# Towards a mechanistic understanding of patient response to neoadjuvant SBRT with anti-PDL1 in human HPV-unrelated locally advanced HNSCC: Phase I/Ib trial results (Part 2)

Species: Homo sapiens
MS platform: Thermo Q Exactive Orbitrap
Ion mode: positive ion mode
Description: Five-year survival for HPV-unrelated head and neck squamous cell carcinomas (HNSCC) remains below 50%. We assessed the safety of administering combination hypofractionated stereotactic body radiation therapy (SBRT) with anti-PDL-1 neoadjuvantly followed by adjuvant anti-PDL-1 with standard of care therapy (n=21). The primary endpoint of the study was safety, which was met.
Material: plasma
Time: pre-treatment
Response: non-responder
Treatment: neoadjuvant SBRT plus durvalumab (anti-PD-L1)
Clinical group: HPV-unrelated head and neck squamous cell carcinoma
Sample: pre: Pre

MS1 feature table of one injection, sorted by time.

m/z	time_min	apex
134.045	0.70	2.1e5
243.052	0.70	1.9e5
184.985	0.70	1.8e5
244.154	0.70	1.6e5
84.057	0.70	1.3e5
100.011	0.70	1.3e5
451.012	0.70	1.2e5
185.128	0.70	9.9e4
111.519	0.70	1.5e5
211.069	0.70	1.2e5
146.063	0.70	9.2e4
389.972	0.71	3.1e5
405.946	0.71	1.2e5
383.964	0.72	1.8e5
339.037	0.72	1.5e5
418.998	0.72	1.2e5
729.839	0.72	6.0e4
765.083	0.72	5.8e4
324.001	0.72	9.6e4
228.232	0.72	5.0e4
141.006	0.72	4.7e4
127.039	0.73	5.2e4
175.511	0.73	9.1e4
101.046	0.73	4.6e4
660.081	0.74	3.1e5
210.127	0.74	2.0e5
263.139	0.74	8.2e4
131.010	0.74	7.9e4
103.058	0.74	6.1e4
696.059	0.74	6.1e4
155.154	0.74	5.3e4
73.065	0.74	4.2e4
114.091	0.74	3.0e5
97.076	0.74	1.5e5
94.065	0.74	5.8e4
128.071	0.74	5.7e4
168.960	0.74	4.7e4
73.398	0.74	4.7e4
165.031	0.75	1.0e5
237.097	0.75	8.1e4
85.077	0.75	6.0e4
118.050	0.75	5.7e4
403.967	0.75	2.3e5
674.076	0.75	2.2e5
371.997	0.75	2.1e5
191.102	0.75	2.0e5
148.043	0.75	1.7e5
659.834	0.75	1.6e5
631.803	0.75	1.5e5
123.055	0.75	1.2e5
218.984	0.75	1.0e5
75.080	0.75	9.6e4
405.965	0.75	8.7e4
198.010	0.75	7.9e4
148.023	0.75	7.8e4
154.050	0.75	6.9e4
162.065	0.75	6.6e4
124.956	0.75	6.5e4
158.154	0.75	6.1e4
167.107	0.75	5.6e4
125.071	0.75	4.1e4
66.978	0.75	3.5e4
81.070	0.75	3.2e4
156.984	0.76	1.9e5
443.986	0.76	1.5e5
379.991	0.76	1.2e5
318.060	0.76	1.1e5
392.983	0.76	1.0e5
217.979	0.76	7.8e4
101.047	0.76	6.3e4
164.067	0.76	4.9e4
236.089	0.76	4.2e4
186.539	0.76	3.2e5
952.172	0.76	1.7e5
631.129	0.76	5.3e4
195.087	0.76	5.1e4
112.007	0.76	5.0e4
149.060	0.76	4.2e4
86.060	0.77	3.3e5
146.044	0.77	2.6e5
81.520	0.77	2.0e5
355.011	0.77	1.5e5
124.037	0.77	1.3e5
108.023	0.77	1.0e5
663.089	0.77	1.0e5
900.261	0.77	9.8e4
915.231	0.77	9.6e4
676.075	0.77	8.9e4
665.087	0.77	6.1e4
73.398	0.77	5.9e4
675.078	0.77	5.7e4
99.092	0.77	1.5e5
624.140	0.77	1.1e5
85.078	0.77	5.3e4
81.045	0.77	4.9e4
144.085	0.77	4.7e4
109.101	0.77	3.2e4
175.013	0.78	1.5e5
188.075	0.78	8.6e4
527.182	0.78	8.1e4
